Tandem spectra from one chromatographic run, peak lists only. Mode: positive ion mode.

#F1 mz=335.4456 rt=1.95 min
142.990 5
188.990 19
205.115 17
207.173 5
217.093 5
222.273 6
226.928 4
236.121 9
239.015 4
245.041 100
245.956 12
249.074 5
262.084 4
263.015 22
267.050 9
273.114 24
273.991 8
277.003 4
280.128 6
288.075 4
289.009 15
290.022 4
290.940 14
292.030 5
292.970 23
294.144 6
297.017 10
299.118 11
308.288 4
317.042 99
317.968 17
318.243 8
319.049 6
323.928 5
332.006 5
333.855 10

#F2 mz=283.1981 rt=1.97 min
133.109 100
134.104 10
135.118 2
175.076 4
177.060 70
178.153 4
180.104 5
181.031 2
195.033 25
197.995 2
221.076 6
239.064 20
245.051 2
247.252 15
263.114 11
264.100 12
265.144 13

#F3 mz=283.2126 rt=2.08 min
107.093 3
133.104 100
134.118 9
149.188 3
151.077 3
177.064 85
178.052 7
195.098 18
206.116 2
221.109 5
223.185 6
235.984 3
239.051 20
247.230 10
248.201 2
263.018 6
263.194 4
264.082 7
265.216 16
265.933 3
266.226 3

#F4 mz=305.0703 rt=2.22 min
103.119 10
105.146 11
123.084 7
161.974 9
177.037 11
178.116 11
179.178 9
189.020 11
199.959 13
203.084 19
208.137 12
220.159 12
227.168 10
233.101 12
240.022 16
243.995 15
245.933 7
258.084 7
261.031 13
267.008 23
268.234 8
269.091 14
270.025 7
280.732 14
281.807 18
285.104 100
285.849 19
286.166 17
286.965 44
287.226 9
287.944 11
288.167 25
288.286 7
288.710 11
292.272 19
302.772 13

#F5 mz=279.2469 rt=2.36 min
135.062 10
137.080 14
148.942 20
153.067 20
153.876 16
161.068 21
172.084 13
177.001 12
180.062 100
182.013 17
188.034 32
188.991 9
199.061 9
200.988 24
201.160 10
208.021 11
215.007 9
216.127 15
217.993 10
219.033 64
220.022 26
230.053 13
232.061 21
233.069 20
234.143 24
235.991 11
243.084 15
245.060 13
245.212 9
250.109 11
259.178 11
260.019 48
260.998 54
261.140 20
262.003 20
263.897 18

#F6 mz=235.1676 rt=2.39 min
106.142 10
122.132 26
131.099 27
149.080 14
157.908 9
160.022 13
161.024 22
162.084 14
163.143 14
164.929 20
171.025 18
173.140 35
175.094 34
175.897 9
177.084 26
178.053 12
179.115 11
189.078 36
189.975 84
191.129 80
192.208 12
193.030 41
193.835 17
199.067 29
203.892 11
205.899 13
206.982 100
208.127 30
208.979 21
211.866 10
215.209 25
215.996 19
216.846 9
217.108 37
218.091 9
220.069 43

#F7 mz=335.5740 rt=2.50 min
143.037 13
174.931 6
188.030 6
189.009 35
197.025 9
205.092 77
211.960 5
221.063 9
226.035 5
227.959 5
231.021 6
235.949 10
245.043 54
249.085 14
251.066 8
255.080 6
257.272 5
263.014 11
267.048 36
270.773 5
271.067 11
272.989 8
275.141 5
277.060 8
284.915 8
288.056 7
291.053 6
299.006 6
310.722 7
316.066 36
317.031 100
318.126 41
319.089 24
321.022 6
322.962 7
324.901 5

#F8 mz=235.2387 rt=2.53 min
121.122 7
128.147 12
131.096 6
132.022 10
140.943 4
145.118 5
159.070 8
161.116 4
161.940 6
163.050 16
164.959 12
170.920 5
171.057 4
175.128 26
176.178 4
177.115 9
179.119 9
188.018 10
189.136 25
189.971 50
191.047 39
193.096 24
193.988 13
198.203 8
199.034 27
203.976 5
204.865 7
205.931 11
207.076 100
208.998 7
211.835 4
216.038 16
217.174 63
218.066 10
219.963 13
220.151 5

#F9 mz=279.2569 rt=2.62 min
120.065 7
149.026 12
151.067 10
160.022 7
163.173 8
180.056 96
181.949 14
182.117 13
188.093 13
191.998 12
193.098 10
198.142 8
201.142 11
203.068 13
204.951 20
206.000 8
207.107 17
209.040 9
216.043 19
218.031 18
218.987 100
220.002 53
220.216 9
221.135 13
226.118 8
230.168 16
232.045 16
236.067 13
237.951 9
242.033 8
243.166 25
249.949 15
260.057 24
261.142 68
262.132 28
264.897 7

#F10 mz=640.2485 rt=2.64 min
185.911 10
186.208 13
196.083 69
197.170 14
214.099 100
268.233 10
397.015 13
399.262 17
405.345 13
420.061 13
427.170 46
428.153 9
464.058 13
499.241 10
525.903 15
527.244 29
560.012 9
569.114 9
574.352 12
575.716 10
576.105 26
576.933 20
577.641 10
577.880 15
593.913 15
595.025 13
603.062 27
607.085 13
612.329 11
613.374 9
615.022 17
621.021 40
621.932 11
622.243 9
622.796 20
623.725 10

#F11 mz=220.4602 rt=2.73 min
102.089 3
119.071 4
132.995 2
145.164 4
146.986 4
159.174 3
160.209 5
161.110 79
162.053 5
163.128 3
174.022 3
175.104 3
177.103 13
178.059 5
178.865 2
191.142 7
191.990 2
198.902 2
201.059 10
202.091 100
203.093 14
204.062 4
210.023 3

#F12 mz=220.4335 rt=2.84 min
125.053 13
134.987 5
137.957 3
147.083 5
159.115 34
161.143 91
163.078 21
177.072 42
178.066 17
185.022 4
190.034 12
191.239 3
192.036 16
192.991 7
201.031 20
201.195 11
202.049 100
203.074 47
204.084 7
204.952 10
209.928 17

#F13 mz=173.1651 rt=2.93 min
112.020 16
125.038 4
126.958 10
130.996 56
136.991 19
141.015 14
148.898 10
149.017 4
153.122 87
154.032 60
155.097 100
156.119 19

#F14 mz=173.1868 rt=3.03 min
114.049 3
137.153 20
138.115 7
142.053 18
148.990 13
155.007 100
156.064 77

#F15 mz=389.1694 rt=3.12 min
127.111 13
167.143 23
199.994 11
233.147 15
239.030 15
245.004 11
251.118 18
259.050 14
267.053 15
271.170 11
284.205 17
286.922 12
294.710 19
297.192 14
309.084 22
321.024 14
325.138 20
325.986 19
327.142 26
328.113 21
329.062 29
335.109 11
343.068 15
344.040 33
345.034 19
347.178 18
353.972 14
358.139 13
359.129 11
361.209 11
369.003 45
370.152 100
371.172 100
372.121 56
373.133 33
378.741 11

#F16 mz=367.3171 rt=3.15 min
107.087 11
111.130 30
129.082 11
131.058 12
133.065 58
137.109 26
151.072 30
155.032 65
173.070 39
175.102 15
195.083 36
199.035 24
217.024 47
243.081 42
244.032 8
252.022 11
261.062 84
267.050 12
279.057 59
280.017 13
281.043 39
287.055 16
305.130 40
306.081 14
307.099 25
308.913 11
320.069 11
322.148 18
323.119 100
324.106 16
331.164 18
338.091 8
347.899 19
348.166 27
349.159 46
350.114 34

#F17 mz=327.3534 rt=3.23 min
133.064 100
134.120 9
177.077 44
178.114 2
195.109 3
221.111 21
239.089 14
281.982 3
283.127 17
309.108 3

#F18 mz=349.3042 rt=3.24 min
118.928 15
144.053 27
187.115 12
206.057 39
213.929 16
236.034 35
242.177 29
259.146 35
266.865 14
269.097 42
271.022 14
280.928 26
284.902 43
286.210 25
286.869 25
288.075 74
291.119 100
302.034 21
303.147 24
305.272 12
307.051 12
309.017 20
310.084 10
315.178 12
320.205 15
321.023 19
322.115 22
326.179 43
328.897 23
329.275 15
330.023 82
331.072 60
331.985 18
332.202 38
336.772 15
340.400 39

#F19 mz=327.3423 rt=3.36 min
133.084 100
134.045 6
155.059 3
177.044 47
178.160 4
187.173 3
191.990 2
195.035 6
209.068 6
210.129 3
211.988 4
214.030 3
216.178 3
220.925 8
222.086 3
231.095 4
235.084 3
236.059 4
239.039 23
239.941 3
249.210 3
251.941 2
254.018 5
265.068 5
267.983 2
268.170 3
269.112 4
281.211 3
283.082 28
283.964 2
291.074 3
298.928 4
308.066 22
309.144 24
310.115 9
311.078 4

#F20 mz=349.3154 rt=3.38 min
173.053 9
174.084 11
186.918 11
188.022 10
217.107 10
235.897 10
241.014 9
251.053 12
257.274 16
259.165 14
265.146 10
274.005 21
285.067 18
286.959 10
288.039 13
289.003 26
302.081 25
303.080 24
304.107 10
305.061 22
306.195 30
306.902 10
307.961 11
311.995 15
313.033 16
314.014 11
314.994 11
325.190 13
326.683 11
330.092 75
331.080 100
332.061 26
333.108 47
334.223 16
335.053 13
346.212 15

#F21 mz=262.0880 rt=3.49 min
126.082 6
176.078 2
177.074 100
178.085 5
192.057 2
202.076 6
204.023 15
218.075 2
219.055 32
220.087 34
231.988 2
234.062 5
244.028 24

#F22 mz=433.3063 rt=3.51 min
195.121 8
203.098 8
242.019 10
256.052 10
260.052 10
299.992 8
301.081 9
305.954 8
327.072 13
342.081 9
343.977 9
345.063 12
353.152 12
358.116 16
361.032 8
363.070 11
371.078 20
371.981 10
381.054 10
388.024 11
389.148 14
390.120 12
393.068 8
393.399 10
396.813 9
398.062 15
398.735 11
399.064 9
403.815 11
413.132 28
414.071 59
415.186 100
416.062 37
416.955 26
417.277 14
418.062 10

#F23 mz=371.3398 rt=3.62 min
133.082 100
134.087 3
161.088 2
175.079 2
177.085 52
221.008 23
223.145 2
265.003 19
266.116 2
277.023 3
283.119 31
283.356 6
284.215 4
309.177 2
327.160 33
328.126 4
352.129 3
353.092 6
354.058 3
361.147 2

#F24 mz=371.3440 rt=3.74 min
133.121 100
145.191 6
175.123 8
177.067 90
178.071 6
211.073 12
221.059 23
232.116 6
235.990 12
239.005 11
248.940 8
253.990 6
255.019 8
255.762 6
265.023 18
270.078 6
275.104 6
281.911 9
283.142 37
307.034 10
311.100 9
312.913 6
324.021 11
327.132 32
328.024 10
334.096 7
334.969 6
339.193 6
340.151 9
348.366 6
352.098 48
353.096 58
354.008 11
354.204 7
355.083 14
366.386 12

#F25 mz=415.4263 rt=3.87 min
117.103 3
131.128 3
133.082 100
134.110 4
161.065 4
174.976 6
175.129 2
177.083 82
177.807 4
177.991 3
220.184 3
221.098 32
222.070 2
223.035 6
237.119 2
239.212 6
265.139 8
283.149 8
307.991 3
308.732 3
309.063 15
310.158 3
311.200 3
327.155 39
328.147 12
344.053 3
353.250 5
371.160 41
371.848 3
372.212 6
396.146 3
397.178 7
398.208 2

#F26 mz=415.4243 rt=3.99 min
133.083 100
175.011 7
177.079 76
195.159 6
219.061 5
221.069 30
228.085 6
256.094 8
262.918 6
265.171 14
266.993 5
283.090 15
293.680 5
294.973 5
299.054 6
309.100 22
327.140 20
328.124 10
353.087 17
353.250 6
354.920 9
355.169 5
356.147 5
360.032 5
371.173 53
372.199 21
378.137 11
380.000 8
383.059 7
385.024 10
387.012 8
389.085 8
396.146 51
397.099 50
398.114 34
399.101 10

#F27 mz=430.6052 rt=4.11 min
128.071 9
143.051 7
165.143 10
169.077 15
181.095 9
183.130 9
193.088 8
195.127 7
205.076 7
206.093 8
207.114 14
209.139 13
220.073 7
221.130 10
234.100 45
235.086 12
249.088 13
251.190 9
267.127 100
268.142 18
269.094 8
327.182 28
368.406 8
387.109 8
394.310 19
395.383 11
398.328 47
399.221 16
399.445 12
402.087 12
411.176 9
412.243 75
413.340 26
414.142 10
414.803 16
415.205 56

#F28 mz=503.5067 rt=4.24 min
175.081 18
177.095 100
179.194 11
219.063 6
221.070 40
221.232 8
221.981 10
239.023 12
265.112 38
283.140 26
309.103 18
324.053 6
327.148 30
328.228 16
353.209 10
354.025 18
357.835 6
371.171 17
397.117 30
402.167 15
411.962 9
413.810 8
415.162 70
415.309 14
416.897 8
419.022 12
435.775 7
438.928 6
442.085 10
457.991 16
459.183 65
460.280 20
484.053 7
485.060 21
487.078 8
488.147 7

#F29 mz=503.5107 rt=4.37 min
175.085 26
177.046 81
209.992 14
221.069 30
223.119 13
265.096 29
283.104 17
309.090 40
327.081 17
332.964 11
341.919 12
380.963 11
397.110 25
415.161 32
418.101 100
419.105 21
439.150 11
442.066 17
443.182 31
445.270 23
456.037 12
459.215 62
460.151 22
466.139 23
467.083 26
468.987 14
472.178 17
473.126 18
484.101 59
485.027 41
485.242 16
486.088 48
486.891 22
487.190 51
488.152 17
496.712 14

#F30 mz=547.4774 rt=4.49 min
175.122 24
177.166 47
221.046 30
223.170 33
239.202 24
255.009 28
281.099 17
283.073 22
289.110 35
309.113 57
317.093 20
340.966 21
353.113 26
366.084 18
371.184 27
386.184 18
397.207 27
414.146 44
415.098 24
417.173 23
434.085 17
459.158 53
483.014 32
485.145 31
486.067 24
487.168 33
488.116 17
503.230 100
504.202 18
510.089 22
528.113 99
529.165 63
530.097 73
531.093 47
532.326 17
537.287 24

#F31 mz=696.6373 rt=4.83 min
221.027 3
309.107 3
333.118 2
353.198 3
397.172 3
453.066 4
454.020 3
455.020 3
486.132 2
561.008 4
591.178 3
608.185 2
631.938 3
633.111 4
635.219 8
661.166 2
676.713 2
677.231 8
677.755 2
678.252 13
679.272 100
680.263 34
681.181 5

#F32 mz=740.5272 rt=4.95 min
414.072 9
415.089 7
430.290 5
441.206 5
447.163 5
463.134 8
485.138 4
503.158 4
538.062 4
558.022 6
559.109 4
559.929 5
591.115 4
592.272 4
635.319 6
675.160 8
676.097 7
677.094 5
677.975 5
679.151 7
680.375 5
680.820 5
695.027 5
696.453 5
703.153 4
705.223 6
706.936 4
720.380 37
720.757 5
721.279 43
722.324 19
722.746 5
723.317 100
724.268 24
728.210 4
738.385 90

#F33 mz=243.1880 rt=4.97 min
168.067 100
169.038 11
170.076 15
186.064 100
187.065 8
188.003 8
224.060 3

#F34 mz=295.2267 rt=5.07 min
147.074 9
161.084 11
163.075 6
165.053 10
177.138 11
187.053 6
189.147 7
191.053 8
206.053 8
214.053 9
221.024 7
224.022 7
233.083 6
235.078 25
240.201 9
244.304 7
247.073 15
247.867 14
248.149 18
250.272 6
251.089 13
252.928 11
253.161 14
257.160 20
259.094 37
267.211 18
268.138 7
275.070 19
275.924 16
276.216 26
277.118 100
278.158 20
279.160 18

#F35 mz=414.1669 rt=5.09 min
204.014 9
211.108 10
220.063 14
222.044 9
251.083 13
260.073 9
271.128 44
272.131 10
274.045 13
313.066 14
314.134 14
325.108 11
327.018 9
334.117 12
335.150 11
350.102 27
351.064 10
352.125 63
353.092 20
354.102 31
362.102 10
366.115 15
368.139 22
370.120 92
371.135 28
376.102 10
377.141 11
378.081 40
380.084 17
382.118 12
394.175 33
395.174 22
396.111 100
397.133 30
398.104 12
412.248 10

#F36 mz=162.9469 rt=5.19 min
107.109 35
119.102 100
120.133 7
121.149 19
135.116 21

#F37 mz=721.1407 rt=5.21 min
396.316 6
410.210 2
412.305 6
413.320 6
414.283 25
415.327 4
574.377 15
575.268 12
576.291 75
577.283 24
589.084 2
657.881 3
702.018 3
703.446 3
704.371 100
705.355 28
705.610 2

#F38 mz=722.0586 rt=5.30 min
380.263 4
382.318 2
396.323 6
397.346 2
398.304 4
414.325 44
415.285 11
416.236 4
464.913 2
576.326 100
577.313 62
578.325 17
704.319 24
705.251 6
705.496 2
720.385 31

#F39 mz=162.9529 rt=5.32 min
105.093 5
107.100 49
108.147 8
119.132 100
120.021 4
121.123 19
135.132 16

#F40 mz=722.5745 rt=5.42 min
319.117 4
366.023 3
378.328 33
379.273 6
379.440 4
382.277 4
394.281 3
396.311 13
397.248 6
398.310 26
399.356 8
414.306 53
415.274 24
416.354 15
536.218 3
542.596 4
556.277 4
558.227 4
574.335 6
576.324 100
577.316 66
578.322 57
600.679 3
609.200 5
638.026 3
639.055 3
649.190 3
660.125 4
661.161 7
662.101 5
703.211 11
704.414 51
704.955 6
705.361 31
706.294 5
720.366 38

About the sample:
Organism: Fungi
MS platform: amaZon X
Preparation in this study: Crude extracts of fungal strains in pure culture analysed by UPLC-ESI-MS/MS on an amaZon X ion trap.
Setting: root endosphere isolate
Material: crude extract of pure fungal culture
Method: UPLC-ESI-MS/MS, amaZon X
Project: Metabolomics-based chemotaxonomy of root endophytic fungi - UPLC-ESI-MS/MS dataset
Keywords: Endophytes, Fungi
Accession: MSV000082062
